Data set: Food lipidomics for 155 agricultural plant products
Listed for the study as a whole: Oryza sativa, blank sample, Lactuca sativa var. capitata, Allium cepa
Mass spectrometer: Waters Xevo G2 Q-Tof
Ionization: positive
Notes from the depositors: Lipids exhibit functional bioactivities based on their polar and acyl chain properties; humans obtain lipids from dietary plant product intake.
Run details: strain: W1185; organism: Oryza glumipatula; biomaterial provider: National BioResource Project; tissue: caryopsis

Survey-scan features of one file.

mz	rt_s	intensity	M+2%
251.164	35	6.8e2	-
318.195	35	6.5e2	-
190.959	36	1.1e3	-
329.008	36	8.3e2	-
113.062	36	7.9e2	-
271.232	36	7.1e2	-
187.095	36	1.2e3	-
213.112	36	1.1e3	-
237.188	36	6.1e2	-
130.164	36	6.0e2	-
262.167	36	9.2e2	-
185.081	36	6.9e2	-
260.148	36	1.4e3	-
199.180	37	9.5e2	-
193.124	37	9.4e2	-
197.157	37	8.1e2	-
181.125	37	6.3e2	-
271.157	37	8.9e2	-
255.121	37	7.0e2	-
391.284	37	6.8e2	-
199.095	37	6.4e2	-
165.093	37	6.0e2	-
211.100	37	9.1e2	-
311.187	37	9.0e2	-
125.098	37	7.8e2	-
103.957	37	7.3e2	-
218.143	37	6.2e2	-
139.048	38	1.0e3	-
288.187	38	1.0e3	-
269.138	38	7.5e2	-
229.144	38	1.8e3	-
167.073	38	8.0e2	-
274.166	38	7.4e2	-
327.008	38	6.9e2	-
257.146	38	8.8e2	-
245.140	38	7.1e2	-
251.191	38	7.1e2	-
241.145	38	6.4e2	-
228.199	38	1.5e3	-
234.135	38	9.7e2	-
167.108	39	1.5e3	-
225.113	39	1.0e3	-
329.239	39	6.5e2	-
245.131	39	1.1e3	-
229.111	39	7.7e2	-
253.181	39	7.4e2	-
181.088	39	6.7e2	-
153.097	39	5.9e2	-
195.136	39	1.0e3	-
169.126	39	7.3e2	-
329.001	39	7.1e2	-
187.096	39	6.4e2	-
185.119	39	1.3e3	-
171.106	39	9.0e2	-
318.188	39	7.0e2	-
304.172	39	6.6e2	-
237.152	39	6.3e2	-
211.097	40	1.2e3	-
260.152	40	1.1e3	-
262.170	40	7.3e2	-
251.167	40	6.2e2	-
113.061	40	6.1e2	-
267.124	40	6.1e2	-
157.088	40	1.3e3	-
205.086	40	1.2e3	-
274.167	40	7.7e2	-
223.136	40	6.9e2	-
272.150	40	6.5e2	-
318.213	40	6.4e2	-
139.114	40	6.2e2	-
151.098	40	6.2e2	-
213.154	40	1.4e3	-
241.106	40	8.4e2	-
256.157	40	7.8e2	-
153.089	40	6.4e2	-
227.199	41	6.3e2	-
195.133	41	8.5e2	-
276.146	41	6.5e2	-
125.060	42	6.7e2	-
293.211	42	6.3e2	-
312.187	42	6.1e2	-
275.198	42	6.0e2	-
225.149	42	7.9e2	-
243.122	42	7.1e2	-
190.958	42	1.2e3	-
311.191	42	6.3e2	-
255.157	42	1.3e3	-
246.172	42	9.3e2	-
209.125	42	7.5e2	-
248.160	42	7.4e2	-
209.113	42	6.3e2	-
139.051	43	1.5e3	-
205.081	43	1.3e3	-
260.150	43	1.2e3	-
167.112	43	1.1e3	-
179.108	43	9.6e2	-
151.114	43	5.9e2	-
190.961	43	1.2e3	-
139.047	43	1.1e3	-
219.173	43	8.0e2	-
195.128	43	7.1e2	-
103.955	43	6.9e2	-
111.079	43	6.3e2	-
171.151	43	1.2e3	-
239.128	43	1.2e3	-
215.127	43	8.4e2	-
274.163	43	7.9e2	-
143.107	43	7.8e2	-
255.124	43	7.4e2	-
225.188	43	6.6e2	-
227.199	43	6.5e2	-
271.152	43	7.5e2	-
315.252	43	6.2e2	-
229.108	44	9.8e2	-
290.155	44	8.1e2	-
171.106	44	1.0e3	-
244.155	44	9.1e2	-
195.135	44	8.1e2	-
171.103	44	1.3e3	-
262.165	44	9.6e2	-
269.243	44	9.1e2	-
295.228	44	8.7e2	-
256.227	44	8.4e2	-
137.098	44	7.3e2	-
211.170	44	7.0e2	-
237.183	45	1.0e3	-
111.083	45	8.4e2	-
245.145	45	8.3e2	-
202.120	45	7.0e2	-
139.079	45	6.3e2	-
188.959	45	1.3e3	-
251.122	45	7.4e2	-
287.186	45	6.7e2	-
218.142	45	6.3e2	-
267.121	45	1.3e3	-
201.115	45	1.2e3	-
213.114	45	1.1e3	-
127.075	45	6.2e2	-
157.088	45	1.4e3	-
129.104	45	9.4e2	-
256.158	45	7.5e2	-
241.144	45	7.4e2	-
243.124	45	6.4e2	-
225.153	45	6.4e2	-
181.124	46	9.0e2	-
285.170	46	8.2e2	-
195.123	46	6.7e2	-
239.127	46	1.3e3	-
244.159	46	1.0e3	-
288.177	46	8.8e2	-
115.077	46	7.3e2	-
193.128	46	7.0e2	-
353.230	46	6.7e2	-
257.140	46	6.2e2	-
201.111	46	7.9e2	-
272.151	46	6.7e2	-
271.189	46	6.6e2	-
267.157	46	1.3e3	-
269.175	46	8.1e2	-
302.197	46	6.3e2	-
283.151	47	8.2e2	-
187.097	47	7.7e2	-
129.130	47	7.0e2	-
209.117	47	1.2e3	-
125.101	47	7.8e2	-
255.128	47	6.1e2	-
288.185	47	9.0e2	-
241.104	47	6.9e2	-
155.072	47	6.7e2	-
241.149	48	9.9e2	-
274.168	48	9.2e2	-
304.183	48	6.6e2	-
244.154	48	1.1e3	-
211.099	48	6.7e2	-
290.166	48	6.5e2	-
183.137	48	6.1e2	-
199.174	48	8.6e2	-
288.181	48	7.1e2	-
255.199	48	6.6e2	-
297.241	48	6.0e2	-
139.075	48	7.9e2	-
245.143	48	6.8e2	-
276.146	48	6.0e2	-
391.286	49	7.5e2	-
277.215	49	6.6e2	-
227.201	49	7.4e2	-
157.084	49	1.0e3	-
243.126	49	7.2e2	-
325.191	49	6.5e2	-
127.076	49	6.2e2	-
190.959	49	1.6e3	-
170.129	49	1.5e3	-
295.229	49	9.9e2	-
239.164	49	9.5e2	-
193.144	49	7.1e2	-
283.180	49	6.6e2	-
269.174	50	1.0e3	-
171.150	50	1.0e3	-
253.141	50	9.3e2	-
335.219	50	8.0e2	-
